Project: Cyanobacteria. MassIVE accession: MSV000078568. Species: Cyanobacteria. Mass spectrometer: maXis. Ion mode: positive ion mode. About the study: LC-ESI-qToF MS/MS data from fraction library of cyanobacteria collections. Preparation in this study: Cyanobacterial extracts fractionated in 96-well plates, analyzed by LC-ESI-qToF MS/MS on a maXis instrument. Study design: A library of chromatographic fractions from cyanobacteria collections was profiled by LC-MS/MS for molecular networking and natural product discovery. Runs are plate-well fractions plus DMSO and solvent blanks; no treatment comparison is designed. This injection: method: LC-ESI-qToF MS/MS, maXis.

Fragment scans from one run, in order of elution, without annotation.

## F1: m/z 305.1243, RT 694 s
ions = [(303.1018,100),(303.1269,57),(295.1137,55),(129.9877,41),(258.0981,41),(261.7621,37)]

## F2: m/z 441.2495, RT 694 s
ions = [(438.5003,100),(439.5070,90),(438.2388,24),(439.2382,18),(306.8901,9),(275.1064,8),(173.0740,8),(214.2502,8),(215.2614,8),(173.1001,7),(299.1648,7),(245.0598,7),(207.0262,6),(277.0474,6),(158.9615,6),(438.0876,6),(177.1081,6),(262.8999,6),(241.0853,6),(287.1175,6),(435.2099,6),(437.2200,5)]

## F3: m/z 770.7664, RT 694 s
ions = [(226.9508,100),(498.8993,89),(362.9210,39),(158.9627,38),(430.9147,33),(566.8868,33),(634.8796,16),(463.8344,15),(298.9998,15),(172.1145,14),(708.4304,14),(459.3195,13),(295.0043,13),(766.5250,13),(685.3968,12),(363.9256,12),(768.5873,12),(401.9386,12),(227.9485,11),(499.9096,11),(745.4608,11),(454.7502,11),(337.1472,10),(530.8815,10),(707.4244,10),(257.1079,10),(467.5276,10),(729.3623,10),(229.0766,10),(527.7882,10),(566.9382,10),(400.2662,9),(432.9254,9),(500.8977,9),(635.8792,9),(704.5532,9)]

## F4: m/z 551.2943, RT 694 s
ions = [(481.2631,100),(265.9645,56),(229.1459,47),(429.1120,39),(547.4442,39),(275.1559,38),(465.2458,38),(549.3199,38),(298.3463,37),(142.0562,36),(198.0459,36),(465.5461,36),(549.2010,35),(493.5456,34),(548.5753,34),(156.0767,33),(271.1499,33),(159.9664,33),(213.0045,33),(278.1349,32),(122.0934,31),(226.2451,31),(183.0956,30),(215.0979,30),(336.2525,30),(470.3417,30),(483.2619,30),(226.9507,29),(245.1189,29),(304.1456,29),(209.0383,28),(280.2997,28),(507.2896,28),(205.0067,27),(470.4539,27),(548.3199,27)]

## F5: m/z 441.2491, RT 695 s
ions = [(438.5023,100),(439.5068,81),(438.2333,34),(215.2501,15),(193.1894,11),(365.7038,11),(399.2722,10),(304.9797,10),(284.2925,10),(347.1602,9),(371.1630,9),(143.0758,9),(370.2504,9),(436.4654,8),(198.0659,7),(400.2112,7),(165.0176,7),(250.8732,7),(342.7802,7),(439.2847,7),(239.0445,7),(389.2083,7),(305.0388,6),(315.1554,6),(419.1374,6),(373.1202,6),(439.1615,6),(439.2397,6)]

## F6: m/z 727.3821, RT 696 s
ions = [(685.4396,100),(686.4445,33),(430.9071,31),(226.9514,28),(320.8573,25),(654.9463,24),(657.3710,21),(257.1121,19),(658.3630,19),(321.8602,18),(294.9370,18),(336.9366,18),(397.3031,17),(456.3107,17),(158.9700,17),(539.3004,17),(641.3481,17),(723.4760,17),(252.9710,16),(273.1798,16),(452.3150,16),(218.9186,16),(460.9989,16),(661.3741,16),(725.5273,16),(647.9977,16),(253.9659,15),(442.8673,15),(725.7196,15),(263.1527,14),(439.2980,14),(252.8761,14),(257.0642,14),(450.2097,14),(456.8563,14),(557.0661,14)]

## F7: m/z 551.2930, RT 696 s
ions = [(481.2651,100),(548.5705,48),(142.0591,46),(515.2923,45),(482.2636,43),(186.0867,42),(508.5629,41),(463.2577,41),(135.0046,40),(209.0477,38),(549.3909,37),(473.3132,35),(255.2964,34),(226.2459,33),(265.9558,33),(427.7254,33),(301.1797,32),(303.1619,32),(441.3038,32),(158.0175,32),(287.1389,32),(454.1792,32),(296.3228,31),(381.1789,30),(483.2184,30),(548.7508,30),(215.0929,29),(483.2273,29),(348.9764,28),(511.4146,28),(531.3990,28),(362.9240,26),(418.0186,26)]

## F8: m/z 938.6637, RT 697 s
ions = [(226.9501,100),(430.9141,34),(494.5664,19),(362.9294,16),(498.8951,12),(151.1151,11),(325.0650,10),(770.8541,10),(66.0410,10),(597.4385,10),(208.1797,10),(355.2387,10),(265.9688,10),(284.9881,10),(294.9466,9),(529.2405,9),(603.5440,9),(914.8384,9),(719.8404,9),(158.9637,9),(489.7719,9),(631.4631,9),(247.0898,9),(772.4883,9),(337.1302,8),(502.2080,8),(658.6337,8),(881.8135,8),(107.9496,8),(508.5697,8),(228.9540,8),(436.8780,8),(906.8144,8),(159.9648,8),(341.2420,8),(498.2511,8)]

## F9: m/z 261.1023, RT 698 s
ions = [(259.1135,100),(217.8835,20),(111.0651,18),(240.2744,17),(217.1322,17),(218.1538,17),(197.9880,16),(259.0783,15)]

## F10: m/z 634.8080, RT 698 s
ions = [(362.9264,100),(226.9513,78),(430.9144,73),(158.9648,67),(569.3107,27),(431.9228,21),(498.9051,19),(566.8791,14),(632.2889,12),(590.3485,11),(129.9883,11),(295.0979,11),(195.0587,10),(159.9662,9),(232.1875,9),(184.8915,9),(228.9511,9),(282.3203,9),(429.2664,9),(227.9645,9),(228.2320,9),(249.1558,9),(383.2100,9),(565.3213,9),(575.3826,9),(171.0647,8),(500.9381,8),(326.9481,8),(540.8269,8),(571.5796,8),(311.1278,8),(363.9254,8),(434.8673,8),(569.3836,8),(265.9657,7),(311.2963,7)]

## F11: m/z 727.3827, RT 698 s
ions = [(686.4385,100),(685.4310,90),(430.9197,58),(177.1168,52),(578.4274,51),(524.8235,50),(320.8647,48),(366.8968,46),(725.4008,46),(725.4846,44),(201.1649,42),(252.8794,41),(521.1639,41),(723.4494,40),(660.4280,39),(492.5464,38),(665.2646,38),(362.9250,37),(458.8369,36),(683.5750,36),(158.9616,35),(420.8759,35),(457.8597,35),(595.3685,35),(217.0940,34),(226.9526,34),(229.1589,34),(523.3104,33),(660.8065,33),(358.2346,31),(495.3416,31),(553.2871,31),(725.6993,31),(524.3353,30),(528.1929,30),(352.8910,30)]

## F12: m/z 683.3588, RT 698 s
ions = [(681.4204,100),(484.4270,61),(158.9697,55),(430.9162,52),(617.5486,51),(227.1989,49),(410.9529,49),(196.0912,46),(243.0742,46),(647.4561,46),(244.9487,45),(301.2248,45),(679.4447,45),(353.3211,44),(679.4914,44),(617.6031,43),(467.4178,42),(133.9846,41),(177.1751,41),(395.1286,41),(612.2296,40),(658.2154,40),(169.0482,39),(637.5893,39),(250.9779,38),(265.9637,38),(597.0935,38),(612.3373,38),(619.4343,38),(325.2913,37),(399.3488,37),(226.9529,36),(268.3043,36),(277.1215,36),(320.8577,36),(339.3190,36)]

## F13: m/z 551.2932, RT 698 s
ions = [(481.2625,100),(226.9490,44),(254.2865,44),(492.5434,43),(549.3566,38),(518.3237,37),(430.9090,36),(482.2685,36),(214.1193,34),(510.0342,31),(155.0721,29),(199.0872,29),(351.1473,29),(363.1821,29),(547.4838,29),(265.9689,28),(540.3411,28),(111.1154,27),(266.9402,27),(296.2990,27),(466.3041,27),(272.0825,26),(355.2877,26),(549.4498,26),(464.5225,25),(469.9296,25),(297.9799,25),(313.1530,25),(418.9267,25),(504.9816,25),(509.5579,25),(465.8015,24),(484.2693,24),(498.2426,24),(465.2475,23),(480.2967,23)]

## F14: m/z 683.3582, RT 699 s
ions = [(226.9513,100),(456.8421,66),(681.3788,63),(219.0923,54),(566.8822,51),(388.8360,45),(574.3371,45),(379.9286,43),(680.4871,43),(256.9589,41),(435.2197,41),(111.0461,39),(135.9032,38),(522.5954,38),(336.3595,38),(681.5532,38),(308.2313,37),(217.0791,36),(341.0364,36),(362.9308,36),(412.3091,36),(449.1081,36),(546.1802,36),(186.0839,35),(230.9305,35),(488.9265,35),(519.4837,35),(650.9288,35),(679.4751,35),(260.1107,34),(613.3376,34),(209.0361,33),(399.2171,33),(480.7673,33),(551.3129,33),(580.3333,33)]

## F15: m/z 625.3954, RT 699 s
ions = [(623.3706,100),(486.9351,53),(625.3873,49),(402.0333,46),(623.5031,44),(622.9354,34),(217.1055,33),(218.9219,30),(284.8267,30),(537.2579,30),(283.3253,29),(216.9267,28),(414.7616,27),(160.9655,27),(423.2795,27),(449.2051,27),(456.3020,27),(592.8503,27),(622.9702,26),(158.9670,25),(622.6693,25),(594.3631,25),(622.3693,25),(265.9622,24),(353.7917,24),(521.5699,24),(622.4537,24),(261.0841,23),(271.1147,23),(372.1028,23),(422.8824,23),(485.9081,23),(493.1378,23),(254.2798,23),(457.2803,23),(534.5919,23)]

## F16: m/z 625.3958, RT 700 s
ions = [(623.1990,100),(430.7885,79),(555.1509,56),(464.3927,55),(623.1423,53),(217.1252,52),(276.0720,52),(418.8069,50),(226.8865,47),(621.2180,45),(299.0490,45),(352.9537,45),(348.1813,42),(594.1777,42),(286.8304,40),(371.0370,40),(397.1490,40),(543.1536,40),(279.2816,39),(556.1125,39),(583.3580,39),(585.1857,39),(216.8556,38),(604.4216,38),(158.9132,37),(108.0509,35),(174.8881,35),(566.7014,35),(622.3099,35),(623.3232,35),(296.2444,35),(350.1258,35),(423.7556,34),(549.8099,34),(550.7061,34),(561.6868,34)]

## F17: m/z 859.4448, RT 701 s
ions = [(226.8871,100),(265.8825,38),(447.7751,30),(362.8212,29),(441.1800,29),(158.9184,29),(583.7059,28),(721.2942,27),(320.7865,26),(164.9653,25),(355.2227,25),(525.6747,25),(787.6033,25),(230.0395,25),(650.3408,24),(727.7480,24),(129.9508,23),(856.2779,23),(149.0631,22),(430.7882,22),(442.1838,22),(243.8671,22),(428.0921,21),(613.1703,21),(388.7321,21),(440.3942,21),(537.0266,21),(806.5486,20),(175.9026,20),(231.8598,19),(460.9046,19),(498.7534,19),(652.6830,19),(856.4599,19),(130.9507,18),(356.9123,18)]

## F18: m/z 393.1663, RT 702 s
ions = [(158.8728,100),(226.8233,68),(347.2287,38),(325.8872,37),(354.7727,33),(155.0203,30),(90.9181,29),(257.7755,28),(295.2704,28),(326.0596,27),(192.9575,26),(390.0304,26),(209.9270,25),(325.0437,25),(390.9635,25),(324.8823,24)]

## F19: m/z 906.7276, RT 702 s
ions = [(226.8213,100),(903.0443,43),(362.7211,25),(430.6630,25),(770.4133,23),(494.2781,21),(702.4578,19),(158.8712,16),(634.5138,15),(431.6701,13),(905.0363,13),(265.8119,12),(566.5656,12),(843.0991,11),(420.6508,11),(469.0695,11),(219.0493,11),(827.0415,11),(887.0198,10),(294.7737,10),(260.7868,10),(471.0752,10),(132.9150,10),(593.8967,10),(447.6589,9),(240.9604,9),(685.8270,9),(465.9550,9),(487.9695,9),(593.4847,9),(838.3613,9),(329.0409,8),(394.6551,8),(488.4794,8),(613.0742,8),(218.8962,8)]

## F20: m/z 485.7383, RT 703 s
ions = [(484.0898,100),(483.0237,94),(482.9780,92),(482.2529,90),(442.0432,80),(187.9905,77),(482.2857,76),(484.0000,76),(197.8676,71),(87.9604,63),(474.5360,61),(483.1058,60),(483.2915,60),(403.4438,57),(265.8164,55),(212.8920,51),(483.2473,50),(466.9820,49),(437.9589,48),(444.0504,46),(483.1778,46),(216.9900,45),(418.9550,45),(128.9337,44),(431.1739,44),(443.0658,40),(482.9344,40),(318.9518,39),(483.9691,38),(441.0536,36),(481.9916,36)]

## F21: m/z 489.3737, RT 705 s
ions = [(486.3950,100),(487.3270,80),(486.2909,55),(487.4046,55),(487.5043,50),(166.0933,46),(422.4366,38),(324.8462,38),(486.6982,37),(158.9661,36),(317.2051,36),(255.0866,34),(261.1260,34),(217.0734,33),(275.1140,33),(276.9325,33),(216.9217,32),(405.1799,32),(171.0672,32),(485.7901,32),(406.3464,31),(422.9849,31),(256.9366,30),(383.0266,29),(156.0695,29)]

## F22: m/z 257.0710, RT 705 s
ions = [(255.1816,100),(120.9855,85),(133.0853,85),(189.0821,83),(187.0544,69)]

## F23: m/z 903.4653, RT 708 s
ions = [(226.9512,100),(634.8777,29),(770.8531,18),(362.9256,18),(430.9151,16),(702.8663,14),(158.9637,14),(216.9241,14),(900.7271,11),(420.8842,11),(161.0187,10),(441.2986,10),(566.8881,10),(808.6990,10),(294.9468,10),(332.9270,10),(593.2243,10),(901.6167,10),(373.1059,10),(635.8721,10),(734.0706,10),(771.4804,10),(887.5377,10),(243.9407,9),(253.1010,9),(611.7664,9),(592.8560,9),(838.8508,9),(397.2281,9),(491.4386,9),(629.1055,9),(672.8523,9),(855.3110,9),(265.9593,9),(367.1943,9),(636.8962,9)]

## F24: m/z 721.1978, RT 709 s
ions = [(718.8225,100),(677.2397,95),(561.1667,92),(676.2403,66),(518.2332,52),(226.9521,45),(678.2431,43),(563.1623,37),(675.2384,35),(540.2141,33),(653.2534,32),(447.9036,30),(515.8951,29),(543.1499,28),(362.9256,27),(576.1928,27),(562.1732,25),(481.2072,23),(619.3061,22),(679.2554,22),(604.2938,21),(593.2407,21),(430.9112,20),(541.2284,20),(639.2379,20),(544.1574,18),(571.1847,18),(557.2647,18),(587.2552,18),(718.4813,18),(576.8688,17),(633.2319,17),(577.4716,17),(618.2869,16),(572.4564,16),(685.4307,16)]

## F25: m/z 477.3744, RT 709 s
ions = [(475.2894,100),(441.2533,87),(141.1311,85),(259.1078,85),(459.2808,83),(475.8023,83),(259.0725,78),(474.5101,75),(195.2092,68),(433.3423,67),(474.3316,67),(265.1773,63),(436.2013,62),(475.2039,60),(460.2739,58)]

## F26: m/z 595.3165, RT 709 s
ions = [(525.2897,100),(226.9505,62),(362.9314,47),(526.2968,47),(593.3388,41),(551.6322,38),(591.6219,35),(230.1123,34),(457.8477,34),(400.3085,34),(294.9446,32),(252.8735,31),(427.2656,30),(430.9092,30),(268.2983,30),(375.2198,30),(436.4881,30),(593.5515,30),(155.0674,29),(534.3450,29),(592.4402,29),(185.1138,28),(260.9434,28),(283.1071,28),(420.8848,28),(430.9593,28),(184.8862,27),(497.2888,27),(158.9688,26),(383.0743,26),(230.9281,25),(450.5022,25),(548.2581,25),(591.2637,25),(592.3724,25),(204.0318,25)]

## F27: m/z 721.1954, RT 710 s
ions = [(677.2455,100),(226.9495,77),(561.1622,74),(158.9671,70),(676.2386,70),(718.8151,60),(678.2428,55),(675.2294,43),(447.9041,42),(578.2012,42),(129.9902,41),(576.1885,39),(685.4408,39),(587.2628,36),(575.1818,35),(447.2435,33),(588.2761,33),(494.1700,32),(265.9617,32),(685.3030,30),(518.2233,30),(515.8796,29),(633.2079,29),(718.3097,28),(663.3056,28),(485.2347,28),(645.2146,28),(552.1938,26),(473.2110,25),(585.2871,24),(640.2651,24),(242.9361,23),(519.2318,23),(587.3995,23),(639.3712,23),(228.9608,22)]

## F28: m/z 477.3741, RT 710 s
ions = [(475.3105,100),(226.9547,85),(344.7708,85),(475.7990,82),(312.8652,81),(441.2915,81),(474.1812,76),(228.2687,74),(433.3303,73),(135.0028,71),(318.6576,71),(181.1900,68),(141.1597,66),(293.1397,66),(475.3491,66),(275.1645,63),(412.1976,60),(474.8271,58),(148.0755,56),(472.9037,56),(475.1318,53),(475.2518,52),(474.3481,44)]

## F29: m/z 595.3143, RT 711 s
ions = [(526.2907,100),(362.9238,85),(525.2876,77),(593.3542,72),(158.9650,70),(593.3359,64),(320.8586,55),(235.2854,52),(465.5209,51),(257.1385,46),(226.9503,43),(217.1035,42),(282.3077,42),(593.3669,42),(268.3005,41),(155.0676,40),(335.2850,40),(460.9364,40),(592.3835,39),(592.4468,39),(254.2872,38),(527.2946,38),(350.2390,37),(529.8148,37),(506.5719,36),(182.9031,36),(342.3695,35),(413.2731,35),(463.3793,35),(538.5954,35),(213.1107,34),(253.8780,34),(286.3075,34),(492.5497,34),(511.1734,34),(125.0204,33)]

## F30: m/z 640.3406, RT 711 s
ions = [(265.9620,100),(570.3153,82),(283.2606,81),(569.3133,80),(637.4064,67),(155.0874,60),(300.9854,58),(380.2832,51),(433.1522,51),(554.2816,50),(369.0280,47),(401.9400,46),(440.1509,46),(505.8287,46),(638.2037,46),(637.5258,45),(571.3339,44),(637.6295,44),(170.0905,43),(391.1910,43),(597.5233,43),(187.0605,42),(553.5462,42),(229.0030,41),(586.3148,41),(165.0210,40),(458.3125,40),(553.3104,40),(218.9194,39),(436.9419,39),(437.2747,39),(294.9723,38),(215.0908,37),(364.9260,37),(427.3361,37),(441.2872,37)]
